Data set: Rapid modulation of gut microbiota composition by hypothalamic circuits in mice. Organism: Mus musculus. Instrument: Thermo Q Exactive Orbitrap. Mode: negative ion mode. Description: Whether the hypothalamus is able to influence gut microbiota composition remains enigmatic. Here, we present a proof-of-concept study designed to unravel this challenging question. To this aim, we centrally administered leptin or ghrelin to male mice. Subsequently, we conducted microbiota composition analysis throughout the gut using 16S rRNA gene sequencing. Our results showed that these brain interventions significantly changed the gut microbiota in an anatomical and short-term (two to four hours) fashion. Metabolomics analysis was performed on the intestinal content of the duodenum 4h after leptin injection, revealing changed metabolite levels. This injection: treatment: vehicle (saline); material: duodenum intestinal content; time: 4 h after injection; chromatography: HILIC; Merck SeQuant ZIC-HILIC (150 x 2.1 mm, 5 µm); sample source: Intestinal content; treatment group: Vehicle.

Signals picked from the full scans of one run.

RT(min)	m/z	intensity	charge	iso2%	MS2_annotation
9.10	248.114	1.4e6	1	-
9.10	284.091	1.2e6	1	32
9.15	164.837	5.6e6	-	-
9.15	148.045	4.4e6	-	-
9.15	184.021	3.9e6	1	-
9.15	117.021	1.8e6	-	-
9.15	192.035	1.6e6	1	-
9.15	265.119	1.3e6	1	-
9.15	140.977	1.3e6	-	-
9.21	80.975	5.3e7	1	39
9.21	245.043	1.5e7	1	33
9.21	70.946	4.1e6	-	-
9.21	217.049	3.6e6	-	-
9.21	173.010	3.3e6	1	-
9.21	72.943	3.0e6	-	-
9.21	142.974	2.9e6	-	-
9.21	208.935	2.4e6	-	-
9.21	87.973	2.4e6	-	-
9.21	195.977	2.3e6	-	-
9.21	218.966	1.9e6	1	34
9.21	193.980	1.8e6	-	-
9.21	309.113	1.7e6	-	-
9.21	89.970	1.5e6	-	-
9.21	197.974	1.1e6	-	-
9.21	219.046	1.0e6	-	-
9.21	275.054	1.0e6	-	-
9.26	215.034	4.4e7	1	34
9.31	160.843	3.1e7	1	100
9.31	164.837	9.9e6	1	9
9.31	197.809	4.9e6	1	48
9.31	195.812	4.1e6	1	-
9.31	225.062	3.8e6	1	-
9.31	179.057	2.5e6	-	-
9.31	158.848	2.0e6	-	-
9.37	192.993	8.7e6	1	4
9.37	199.038	4.7e6	-	-
9.37	128.037	2.7e6	-	-
9.37	278.055	1.6e6	-	-
9.37	132.869	1.1e6	-	-
9.42	255.822	1.9e6	-	-
9.42	257.819	1.7e6	-	-
9.42	165.035	1.6e6	-	-
9.42	259.130	1.5e6	1	-
9.47	187.110	2.6e6	1	-
9.47	209.067	1.4e6	1	-
9.47	272.062	1.3e6	1	-
9.47	187.862	1.3e6	-	-
9.53	91.004	1.7e8	1	-
9.53	221.094	2.0e6	1	-
9.53	289.069	1.9e6	-	-
9.53	299.098	1.1e6	-	-	C10H19O10-
9.58	61.988	5.8e6	-	-
9.63	133.016	6.0e7	1	1	C4H5O5-
9.63	135.031	2.4e6	-	-
9.63	105.020	1.7e6	-	-
9.63	116.073	1.6e6	-	-
9.63	91.002	1.1e6	-	-
9.63	126.937	1.0e6	-	-
9.69	305.018	2.7e6	-	-
9.74	217.120	2.6e6	1	-
9.74	93.009	1.7e6	-	-
9.74	150.024	1.7e6	-	-
9.79	251.104	2.3e6	1	-
9.79	197.809	2.2e6	-	-
9.79	255.822	1.7e6	-	-
9.79	257.819	1.7e6	-	-
9.79	195.812	1.6e6	-	-
9.79	199.806	9.9e5	-	-
9.85	215.034	7.9e6	1	32
9.85	124.009	5.8e6	-	-
9.85	242.052	1.8e6	-	-
9.90	91.004	1.7e8	-	-
9.90	180.068	2.2e7	1	-
9.90	225.062	6.1e6	1	-
9.90	179.057	3.7e6	-	-
9.90	254.982	2.8e6	-	-
9.90	190.095	1.4e6	-	-
9.90	105.020	1.3e6	-	-
9.90	288.156	1.1e6	1	-
9.95	117.021	3.2e6	-	-
9.95	297.146	2.6e6	-	-
10.01	162.078	2.6e7	1	-
10.01	152.050	2.2e6	-	-
10.11	174.042	2.6e6	-	-
10.16	91.004	2.0e8	-	-
10.16	80.975	7.9e6	-	-
10.16	111.021	3.9e6	-	-
10.16	115.005	3.0e6	1	-
10.16	487.252	1.3e6	-	-
10.22	360.072	2.0e6	-	-
10.22	134.019	1.9e6	-	-
10.22	175.026	1.3e6	-	-	C6H7O6-
10.22	140.987	1.0e6	-	-
10.27	337.044	3.5e6	-	-	C10H14N2O9P-
10.27	152.997	3.3e6	-	-
10.27	287.052	1.1e6	-	-
10.32	187.943	1.3e6	-	-
10.38	231.932	1.3e7	-	-
10.38	185.023	1.2e7	1	-
10.38	232.931	1.2e6	1	-
10.43	89.025	7.3e6	-	-
10.43	117.021	6.7e6	1	1
10.43	254.982	5.5e6	1	4
10.43	61.988	4.8e6	-	-
10.43	92.008	4.6e6	-	-
10.43	128.037	4.3e6	-	-
10.43	130.089	2.7e6	1	-
10.43	148.045	2.3e6	-	-
10.43	195.052	1.9e6	-	-
10.43	120.014	1.6e6	-	-
10.43	91.002	1.4e6	-	-
10.43	190.019	1.0e6	1	-
10.48	366.080	5.6e6	-	-
10.54	111.021	3.4e6	1	-
10.59	91.004	2.0e8	-	-
10.59	206.104	9.3e6	1	-
10.59	146.083	1.3e6	-	-
10.64	217.120	1.7e6	1	-
10.85	128.961	1.7e8	1	8
10.85	296.882	1.5e7	1	21
10.85	212.922	1.2e7	1	13
10.85	380.844	7.4e6	1	26
10.85	464.805	2.9e6	-	-
10.85	548.765	1.7e6	-	-
10.91	375.892	4.1e6	-	-
10.91	459.853	1.6e6	-	-
10.96	124.009	2.7e8	1	5
10.96	207.969	3.9e7	-	-
10.96	286.978	2.0e7	-	-
10.96	249.022	1.6e7	-	-	C4H13N2O6S2-
10.96	291.930	4.6e6	-	-
10.96	209.967	2.4e6	-	-
10.96	125.008	2.0e6	-	-
10.96	79.957	1.3e6	-	-
11.07	91.004	1.9e8	-	-
11.12	160.063	1.1e6	-	-
11.17	118.052	1.1e8	1	1
11.17	123.063	1.2e7	-	-
11.17	61.988	3.0e6	-	-
11.17	135.031	2.3e6	1	3
11.17	196.029	1.7e6	-	-
11.17	173.010	1.6e6	1	-
11.17	72.009	1.3e6	-	-
11.17	155.000	1.2e6	-	-
11.22	88.041	2.1e7	1	-
11.22	256.050	3.1e6	-	-
11.27	130.063	1.8e8	1	-
11.27	88.041	4.2e7	1	-
11.27	176.069	4.7e6	-	-
11.27	131.060	2.0e6	-	-
11.27	198.050	1.1e6	-	-
11.33	133.016	2.7e7	1	-	C4H5O5-
11.33	245.043	2.0e7	1	2
11.33	110.987	1.8e7	1	-
11.33	78.959	2.7e6	-	-
11.33	242.055	2.4e6	-	-
11.33	156.992	1.3e6	-	-
11.43	91.004	2.1e8	-	-
11.43	108.014	4.1e6	-	-
11.43	111.021	2.8e6	-	-
11.43	159.079	2.5e6	-	-
11.43	164.073	1.4e6	1	-
11.43	130.089	1.1e6	-	-
11.49	231.932	1.7e6	-	-
11.49	91.001	1.6e6	-	-
11.49	195.052	1.3e6	-	-
11.54	146.047	1.2e8	1	-
11.54	128.037	5.4e6	1	-
11.54	193.036	1.2e6	-	-
11.59	306.077	2.4e7	1	-
11.59	328.059	9.1e6	1	-
11.59	214.034	4.5e6	-	-
11.59	236.016	3.1e6	-	-
11.59	346.056	1.1e6	1	-
11.70	112.987	2.0e8	1	1
11.70	180.974	4.3e7	1	1
11.70	248.961	4.0e7	1	1
11.70	316.948	2.4e7	1	2
11.70	384.936	1.4e7	1	1
11.70	452.923	7.7e6	1	-
11.70	520.910	4.3e6	-	-
11.70	588.898	3.2e6	1	-
11.70	225.062	1.7e6	1	-
11.70	656.886	1.7e6	-	-
11.70	724.874	1.0e6	-	-
11.86	145.063	1.2e7	1	-
11.86	213.050	4.1e6	1	-
11.86	281.037	1.5e6	-	-
11.86	323.029	1.2e6	1	-
12.02	131.047	1.2e7	1	-
12.02	104.036	9.1e6	-	-
12.02	172.024	1.8e6	-	-
12.02	189.089	1.2e6	-	-
12.07	91.004	2.1e8	1	-
12.07	132.031	1.5e7	1	-
12.07	171.007	3.4e6	1	15
12.07	61.988	2.6e6	-	-
12.07	137.042	1.1e6	-	-
12.13	128.037	5.5e6	-	-
12.13	92.008	5.0e6	-	-
12.23	146.967	1.4e6	-	-
12.23	219.099	1.3e6	-	-
12.29	91.004	2.1e8	-	-
12.29	359.169	2.1e6	-	-
12.45	230.034	1.1e6	-	-
12.50	175.073	1.2e6	1	-
12.55	61.988	3.9e6	-	-
12.61	174.089	8.2e6	1	-
12.61	131.084	1.9e6	-	-
12.61	237.084	1.2e6	-	-
12.66	91.004	2.3e8	-	-
12.71	214.049	3.8e7	1	-
12.88	96.971	8.3e6	-	-
12.88	194.947	2.8e6	-	-
12.88	231.932	2.1e6	-	-
12.88	142.976	1.8e6	-	-
12.88	245.984	1.1e6	-	-
12.88	159.966	9.6e5	-	-
12.93	89.025	5.5e6	-	-
12.93	61.988	3.6e6	-	-
12.93	273.038	1.0e6	-	-
12.98	133.016	1.5e7	1	-
12.98	195.052	1.7e6	1	-
13.25	93.009	2.3e6	-	-
13.25	146.967	1.0e6	-	-
13.30	61.988	4.5e6	-	-
13.46	302.101	8.3e7	1	2
13.46	242.080	8.3e6	1	-	C7H17NO6P-
13.46	559.205	5.0e6	1	-
13.52	91.004	2.2e8	1	-
13.52	128.037	5.0e6	-	-
13.57	117.021	9.7e5	-	-
13.67	606.074	1.1e6	1	-
13.67	245.984	1.0e6	-	-
13.94	191.068	1.4e6	-	-
14.00	92.008	4.8e6	-	-
14.05	231.932	1.5e6	-	-
14.26	146.967	2.4e6	-	-
14.32	91.004	2.0e8	-	-
14.32	61.988	5.4e6	-	-
14.53	411.130	2.1e6	1	-
14.58	228.065	4.9e7	1	1
14.58	168.044	8.0e6	1	1
14.63	91.001	1.3e6	-	-
14.74	91.004	2.1e8	1	-
14.74	89.025	6.3e6	-	-
14.79	112.053	7.3e6	1	-
14.95	91.004	1.9e8	-	-
15.06	194.928	2.0e7	-	-
15.06	96.961	1.1e7	-	-
15.06	91.002	1.4e6	-	-
15.06	231.932	1.2e6	-	-
15.11	92.008	4.3e6	-	-
15.22	89.025	5.4e6	-	-
15.27	158.980	2.2e6	1	13
15.32	61.988	4.7e6	-	-
15.43	91.004	2.1e8	1	-
15.49	89.025	5.6e6	-	-
15.54	61.988	5.9e6	-	-
15.70	91.004	2.1e8	1	1
15.75	146.967	3.7e6	-	-
16.12	91.004	2.3e8	-	-
16.12	154.063	2.1e7	1	-
16.12	163.075	4.2e6	-	-
16.12	217.058	2.5e6	1	-
16.12	309.132	1.1e6	-	-
16.18	61.988	5.7e6	-	-
16.18	133.016	2.2e6	-	-
16.28	128.037	6.4e6	-	-
16.28	135.033	1.7e6	-	-	C5H3N4O-
16.50	173.105	5.2e6	1	-
16.60	91.004	2.2e8	-	-
16.76	61.988	5.7e6	-	-
16.82	112.053	4.1e6	-	-
16.87	89.025	6.0e6	-	-
16.93	91.004	2.1e8	-	-
17.09	91.004	2.2e8	-	-
17.24	91.004	2.1e8	-	-
17.46	91.004	2.2e8	-	-
17.51	89.025	6.1e6	-	-
17.51	112.053	3.4e6	-	-
17.51	130.089	1.5e6	-	-
17.62	61.988	6.3e6	-	-
17.67	91.004	2.3e8	1	-
18.16	91.004	2.3e8	1	1
18.16	61.988	5.7e6	-	-
18.16	128.037	4.9e6	-	-
18.37	89.025	5.8e6	-	-
18.48	92.008	5.3e6	-	-
18.53	91.002	1.6e6	-	-
18.85	91.004	2.2e8	-	-
19.01	89.025	6.3e6	-	-
19.01	112.053	2.6e6	-	-
19.07	61.988	6.1e6	-	-
19.23	91.004	2.3e8	1	-
19.33	160.843	2.7e6	-	-
19.33	80.975	1.1e6	-	-
19.49	61.988	5.7e6	-	-
19.55	112.053	2.5e6	-	-
19.76	91.004	2.4e8	-	-
19.76	160.843	3.3e6	-	-
19.76	214.881	2.5e6	-	-
19.98	128.037	4.3e6	-	-
20.03	93.009	2.5e6	-	-
20.14	91.001	1.7e6	-	-
20.24	160.843	3.5e6	-	-
20.30	112.053	2.4e6	-	-
20.56	91.004	2.2e8	-	-
20.56	174.957	2.8e6	1	1
20.78	91.004	2.4e8	-	-
20.83	61.988	5.9e6	-	-
20.94	112.053	1.8e6	-	-
20.99	146.967	8.2e6	-	-
20.99	61.988	5.8e6	-	-
20.99	89.025	5.8e6	-	-
20.99	92.008	5.4e6	-	-
21.32	128.037	5.2e6	-	-
21.32	160.843	3.5e6	-	-
21.53	91.004	2.3e8	-	-
21.85	91.004	2.3e8	1	-
21.90	164.837	1.1e6	-	-
22.01	61.988	5.7e6	-	-
22.17	93.009	2.4e6	-	-
22.28	160.843	3.7e6	-	-
22.33	91.004	2.4e8	-	-
22.33	162.840	3.5e6	-	-
22.76	91.004	2.3e8	1	-
23.03	91.004	2.2e8	-	-
23.03	128.037	5.6e6	-	-
23.13	91.004	2.3e8	-	-
23.13	61.988	5.5e6	-	-
23.19	160.843	3.2e6	-	-
23.29	61.988	5.8e6	-	-
23.40	146.967	8.9e6	-	-
23.45	128.037	4.0e6	-	-
23.51	91.004	2.2e8	-	-
23.56	112.053	1.6e6	-	-
23.61	89.025	5.5e6	-	-
23.83	93.009	2.1e6	-	-
24.09	243.899	1.3e6	-	-
24.20	89.025	5.2e6	-	-
24.52	61.988	5.9e6	-	-
24.57	92.008	5.3e6	-	-
24.63	146.967	8.9e6	1	-
24.74	91.004	2.3e8	-	-
24.74	93.009	2.5e6	-	-
24.90	92.008	4.9e6	-	-
24.90	128.037	3.3e6	-	-
25.16	89.025	5.2e6	-	-
25.16	241.899	1.6e6	1	-
25.22	91.004	2.0e8	-	-
25.38	128.037	2.9e6	-	-
25.43	91.004	2.1e8	1	1
25.43	187.862	1.3e7	-	-
25.43	164.837	1.5e6	-	-
25.54	91.003	3.5e6	-	-
25.54	91.001	1.4e6	-	-
25.70	92.008	4.8e6	-	-
25.75	93.009	2.0e6	-	-
25.80	189.859	8.2e6	1	16
25.80	214.881	7.2e6	-	-
25.80	216.877	2.2e6	-	-
25.80	159.880	1.1e6	-	-
26.28	91.002	1.4e6	-	-
26.34	128.037	5.1e6	-	-
26.44	91.002	1.3e6	-	-
26.55	91.004	1.9e8	-	-
26.60	160.843	5.0e6	-	-
26.60	162.840	4.9e6	1	30
26.71	91.004	1.9e8	-	-
26.82	61.988	8.3e6	-	-
26.92	146.967	1.2e7	-	-
26.92	89.025	3.6e6	-	-
26.92	93.009	1.8e6	-	-
27.19	128.037	2.6e6	-	-
27.30	91.002	1.2e6	-	-
27.57	257.819	1.2e6	-	-
27.57	255.822	1.1e6	-	-
27.67	128.037	5.3e6	-	-
27.67	164.837	1.4e6	-	-
27.73	91.004	1.8e8	-	-
27.94	91.002	1.0e6	-	-
27.99	91.004	1.5e8	-	-
27.99	61.988	9.8e6	-	-
28.21	61.988	1.0e7	-	-
28.26	128.037	2.8e6	-	-
28.42	146.967	1.1e7	1	-
28.53	91.004	1.4e8	-	-
28.58	93.009	1.4e6	-	-
28.63	121.945	9.9e5	-	-
28.68	91.002	9.6e5	-	-
28.74	61.988	1.1e7	1	-
28.79	86.000	9.5e5	-	-
29.11	91.004	1.1e8	-	-
29.16	61.988	1.1e7	-	-
29.16	86.000	1.2e6	-	-
29.32	61.988	9.9e6	-	-
29.43	146.967	9.3e6	-	-
29.70	133.016	1.4e6	-	-
29.86	80.975	1.1e6	-	-
